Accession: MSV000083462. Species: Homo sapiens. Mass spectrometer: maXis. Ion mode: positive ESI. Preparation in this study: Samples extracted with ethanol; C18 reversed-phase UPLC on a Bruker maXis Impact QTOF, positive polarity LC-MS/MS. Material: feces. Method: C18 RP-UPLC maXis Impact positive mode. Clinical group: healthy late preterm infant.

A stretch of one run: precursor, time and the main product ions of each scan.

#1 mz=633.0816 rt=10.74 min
top, >50%	629.430 / 629.766 / 630.102
high, 15-50%	155.079 / 174.072 / 203.093 / 204.091 / 209.031 / 232.112 / 247.047 / 249.061 / 261.133 / 262.134 / 305.087 / 307.104 / 365.149 / 447.292 / 481.231 / 505.333 / 539.271 / 563.376 / 621.421 / 622.419
mid, 4-15%	207.017 / 309.102 / 319.185 / 389.252 / 423.187

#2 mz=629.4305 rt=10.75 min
top, >50%	629.431
high, 15-50%	174.071 / 447.289 / 621.416
mid, 4-15%	99.080 / 117.091 / 175.069 / 175.133 / 203.092 / 232.113 / 233.113 / 249.062 / 251.057 / 261.133 / 307.101 / 313.198 / 351.223 / 365.148 / 371.240 / 380.247 / 389.250 / 409.267 / 438.286 / 467.309 / 505.336 / 525.347 / 563.373 / 622.420

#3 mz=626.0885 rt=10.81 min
top, >50%	623.032
high, 15-50%	624.032
mid, 4-15%	117.090 / 174.074 / 203.092 / 204.092 / 389.253 / 409.271 / 438.294 / 447.296 / 540.002 / 541.010 / 563.377 / 621.415 / 622.028
low, <4%	232.114 / 233.112 / 233.174 / 261.132 / 313.199 / 380.246 / 438.790 / 467.309 / 467.812 / 478.986 / 505.333 / 506.341 / 559.022

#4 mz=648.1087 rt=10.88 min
top, >50%	648.110
high, 15-50%	337.105
mid, 4-15%	115.075 / 117.090 / 157.105 / 175.132 / 232.116 / 233.112 / 233.172 / 249.061 / 331.206 / 380.243 / 389.250 / 409.269 / 409.768 / 438.292 / 438.791 / 445.279 / 447.295 / 467.309 / 496.333 / 505.334 / 525.350 / 563.377 / 564.380 / 621.416
low, <4%	174.071 / 506.338

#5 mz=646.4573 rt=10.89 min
top, >50%	117.090 / 313.197 / 337.102 / 389.251 / 409.265 / 438.287 / 447.292 / 505.337 / 563.376 / 621.418 / 622.420
high, 15-50%	115.075 / 157.121 / 174.070 / 175.130 / 186.124 / 203.091 / 232.114 / 233.174 / 261.134 / 380.245 / 409.771 / 448.298 / 467.309 / 467.810 / 496.329 / 506.339 / 525.352

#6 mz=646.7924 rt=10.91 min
top, >50%	337.104 / 380.246 / 389.249 / 409.266 / 447.293 / 496.332 / 505.333 / 563.376 / 621.419
high, 15-50%	99.078 / 117.091 / 174.071 / 175.132 / 232.114 / 233.176 / 313.197 / 331.210 / 351.225 / 371.241 / 380.751 / 409.769 / 438.288 / 438.792 / 448.297 / 467.309 / 496.832 / 564.378 / 622.425

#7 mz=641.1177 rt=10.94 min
top, >50%	117.091 / 175.133 / 380.244 / 389.249 / 409.267 / 438.287 / 447.292 / 467.307 / 505.334 / 563.378 / 621.418
high, 15-50%	115.075 / 157.103 / 157.120 / 186.123 / 233.176 / 313.196 / 331.211 / 351.225 / 371.242 / 438.789 / 467.810 / 487.325 / 496.331 / 496.830 / 503.318 / 525.348 / 554.371

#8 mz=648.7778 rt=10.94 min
top, >50%	648.778
high, 15-50%	337.104 / 447.293 / 621.419
mid, 4-15%	117.091 / 174.070 / 175.132 / 203.094 / 233.175 / 249.061 / 313.198 / 351.225 / 365.148 / 380.245 / 389.251 / 409.268 / 438.288 / 438.789 / 448.297 / 467.310 / 467.812 / 496.327 / 505.335 / 506.335 / 525.354 / 563.378 / 564.381 / 622.423

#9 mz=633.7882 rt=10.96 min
top, >50%	87.045 / 108.085 / 117.091 / 157.122 / 175.132
high, 15-50%	99.080 / 115.076 / 137.107 / 166.127 / 233.174 / 371.241 / 389.251 / 447.288 / 505.338 / 563.373 / 621.419
mid, 4-15%	79.065 / 81.031 / 101.095 / 116.078 / 135.103 / 157.102 / 291.219 / 331.210 / 429.282 / 545.361 / 564.383 / 622.416

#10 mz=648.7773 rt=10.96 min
top, >50%	648.778
high, 15-50%	337.104 / 447.291
mid, 4-15%	117.091 / 157.104 / 174.072 / 175.069 / 175.133 / 203.091 / 232.114 / 233.111 / 233.175 / 249.061 / 351.226 / 365.143 / 371.240 / 380.245 / 389.251 / 409.269 / 438.287 / 467.308 / 481.227 / 496.333 / 505.333 / 525.350 / 563.375 / 564.379 / 621.419

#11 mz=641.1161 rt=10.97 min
top, >50%	117.090 / 175.133 / 380.248 / 389.249 / 409.267 / 438.287 / 447.291 / 467.310 / 496.332 / 505.337 / 563.377 / 621.418
high, 15-50%	115.075 / 157.104 / 157.122 / 174.072 / 186.123 / 233.174 / 313.197 / 331.208 / 380.750 / 409.765 / 438.788 / 448.296 / 467.814 / 496.831 / 525.852 / 564.382

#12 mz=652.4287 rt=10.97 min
top, >50%	337.104 / 648.779 / 649.113
high, 15-50%	99.080 / 174.072 / 175.071 / 203.091 / 204.091 / 209.030 / 232.113 / 247.047 / 249.063 / 251.059 / 261.134 / 262.132 / 307.102 / 309.099 / 338.108 / 365.147 / 423.186 / 447.290 / 481.230 / 505.332 / 539.272 / 563.374 / 597.315 / 621.419 / 649.445

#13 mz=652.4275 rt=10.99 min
top, >50%	337.104
high, 15-50%	174.073 / 203.093 / 232.113 / 249.060 / 338.107 / 481.231 / 648.775 / 649.111
mid, 4-15%	175.071 / 204.090 / 209.034 / 233.109 / 247.047 / 251.057 / 261.134 / 290.154 / 307.102 / 365.145 / 389.254 / 423.195 / 447.287 / 505.332 / 539.264 / 563.378 / 597.312 / 621.416 / 649.443

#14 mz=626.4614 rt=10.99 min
top, >50%	623.033
high, 15-50%	87.043 / 117.091 / 175.133 / 624.029
mid, 4-15%	99.079 / 108.086 / 115.074 / 157.121 / 541.008 / 542.008 / 559.017
low, <4%	79.063 / 233.171 / 309.222 / 478.993 / 622.012

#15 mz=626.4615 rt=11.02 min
top, >50%	623.030
high, 15-50%	117.090 / 175.132 / 624.035
mid, 4-15%	87.044 / 99.078 / 108.086 / 233.175 / 541.005 / 622.031 / 622.957
low, <4%	97.065 / 115.075 / 157.122 / 478.992 / 540.004 / 542.006 / 559.017

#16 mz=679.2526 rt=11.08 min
top, >50%	337.104 / 365.134
high, 15-50%	366.139
mid, 4-15%	338.103
low, <4%	232.115 / 365.074 / 367.137 / 677.477

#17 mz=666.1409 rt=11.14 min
top, >50%	117.090 / 389.252 / 438.288 / 447.291 / 467.309 / 505.335 / 563.375 / 621.418
high, 15-50%	99.082 / 115.075 / 157.104 / 175.132 / 186.125 / 203.093 / 233.174 / 331.208 / 351.224 / 371.239 / 380.244 / 409.268 / 409.765 / 438.792 / 467.811 / 496.325 / 503.319 / 525.353 / 554.367 / 663.473

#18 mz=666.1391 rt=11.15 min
top, >50%	117.090 / 175.132 / 371.241 / 389.252 / 409.267 / 438.291 / 447.291 / 467.311 / 496.327 / 505.335 / 563.378 / 621.420
high, 15-50%	87.045 / 99.080 / 115.076 / 174.072 / 186.123 / 313.199 / 351.227 / 380.246 / 380.746 / 409.770 / 438.789 / 448.294 / 467.813 / 496.838 / 506.339 / 564.380

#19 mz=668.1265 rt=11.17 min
top, >50%	668.126
high, 15-50%	409.267 / 447.289
mid, 4-15%	117.090 / 157.102 / 174.072 / 175.134 / 186.124 / 313.198 / 342.216 / 351.222 / 371.242 / 380.245 / 389.251 / 438.287 / 438.791 / 467.309 / 496.332 / 496.830 / 505.336 / 506.339 / 525.347 / 525.854 / 554.369 / 563.375 / 564.379 / 621.418 / 622.419

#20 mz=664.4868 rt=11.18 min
top, >50%	117.090 / 389.251 / 409.265 / 438.288 / 447.293 / 467.307 / 496.332 / 505.336 / 563.374 / 621.419
high, 15-50%	157.102 / 157.122 / 175.132 / 186.123 / 233.173 / 313.198 / 331.209 / 351.226 / 371.239 / 380.245 / 380.749 / 438.789 / 448.294 / 467.811 / 496.830 / 525.353 / 525.850 / 554.372

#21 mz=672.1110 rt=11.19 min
top, >50%	668.462 / 668.794
high, 15-50%	99.082 / 155.078 / 174.071 / 203.092 / 204.092 / 232.114 / 249.055 / 261.133 / 289.094 / 365.144 / 423.186 / 447.290 / 481.229 / 505.337 / 539.272 / 563.377 / 597.312 / 621.415 / 655.360 / 669.128
mid, 4-15%	175.067 / 209.031 / 247.043 / 307.104 / 667.786 / 668.126

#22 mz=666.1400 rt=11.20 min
top, >50%	117.090 / 175.132 / 389.250 / 409.268 / 438.288 / 447.292 / 467.306 / 505.335 / 563.374 / 621.418
high, 15-50%	157.102 / 157.122 / 186.124 / 203.092 / 313.197 / 331.212 / 351.224 / 380.245 / 409.768 / 429.282 / 438.789 / 448.295 / 467.810 / 496.330 / 525.351 / 525.854 / 554.371 / 622.426

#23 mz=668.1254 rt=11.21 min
top, >50%	668.125
high, 15-50%	447.292
mid, 4-15%	117.091 / 175.132 / 186.123 / 313.197 / 351.226 / 380.247 / 389.250 / 409.265 / 409.770 / 438.288 / 438.791 / 448.300 / 467.307 / 467.811 / 496.330 / 496.832 / 505.335 / 525.353 / 563.375 / 621.421
low, <4%	157.103 / 174.072 / 203.091 / 371.242 / 583.395 / 622.423

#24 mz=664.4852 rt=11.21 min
top, >50%	117.090 / 175.132 / 389.250 / 409.266 / 438.288 / 447.293 / 467.308 / 505.335 / 563.376 / 621.418
high, 15-50%	157.103 / 157.122 / 186.123 / 233.174 / 313.198 / 331.209 / 371.240 / 380.246 / 409.770 / 438.791 / 448.294 / 467.812 / 496.332 / 496.833 / 525.348 / 525.853 / 554.372 / 564.380

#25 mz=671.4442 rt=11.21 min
top, >50%	667.791 / 668.125 / 668.460
high, 15-50%	668.796
mid, 4-15%	174.070 / 249.061 / 261.135 / 539.273 / 563.378 / 621.416 / 667.454 / 669.126
low, <4%	175.071 / 203.092 / 232.113 / 247.047 / 290.156 / 305.091 / 307.100 / 365.142 / 389.247 / 423.189 / 447.291 / 481.226 / 505.333 / 597.314 / 655.356 / 669.453

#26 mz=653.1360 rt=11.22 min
top, >50%	337.104
high, 15-50%	108.085 / 117.090 / 175.134 / 233.174 / 338.107 / 447.293 / 505.337
mid, 4-15%	87.044 / 99.079 / 115.075 / 137.107 / 157.100 / 157.120 / 166.128 / 195.144 / 204.153 / 313.197 / 371.240 / 389.254 / 563.376 / 621.418
low, <4%	176.136 / 224.171 / 291.215 / 331.210 / 339.111 / 487.321

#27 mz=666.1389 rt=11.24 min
top, >50%	117.091 / 175.132 / 380.246 / 389.250 / 409.268 / 438.288 / 447.293 / 467.311 / 505.333 / 563.378 / 621.421
high, 15-50%	99.080 / 157.107 / 157.118 / 186.123 / 233.175 / 313.198 / 371.241 / 380.748 / 409.770 / 438.788 / 467.812 / 496.330 / 496.831 / 506.339 / 525.351 / 564.378 / 622.424

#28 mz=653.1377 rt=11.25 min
top, >50%	337.104
high, 15-50%	99.081 / 108.085 / 117.091 / 137.107 / 157.121 / 175.132 / 233.174 / 338.105 / 505.337
mid, 4-15%	87.045 / 115.075 / 158.127 / 166.128 / 195.148 / 331.204 / 371.243 / 389.248 / 447.292 / 506.344 / 563.381 / 621.411
low, <4%	81.033 / 101.095 / 186.125 / 313.200 / 339.120 / 448.302

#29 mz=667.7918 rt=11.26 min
top, >50%	667.790
mid, 4-15%	117.091 / 175.132 / 380.245 / 389.252 / 409.267 / 438.291 / 447.294 / 467.307 / 496.332 / 505.337 / 563.378 / 621.419
low, <4%	99.080 / 186.124 / 249.062 / 313.199 / 331.208 / 351.226 / 371.243 / 409.768 / 438.791 / 467.812 / 496.831 / 506.334 / 525.350 / 554.373 / 622.422

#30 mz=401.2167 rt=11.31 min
top, >50%	352.678 / 399.309
high, 15-50%	147.116 / 248.070 / 264.099 / 353.181 / 353.678
mid, 4-15%	116.971 / 191.141 / 208.039 / 246.091 / 249.071 / 250.058 / 251.066 / 266.092 / 271.109 / 291.077 / 325.148 / 328.034 / 329.044 / 344.662 / 345.167 / 345.662 / 354.179 / 354.674
low, <4%	115.962 / 132.092 / 265.107
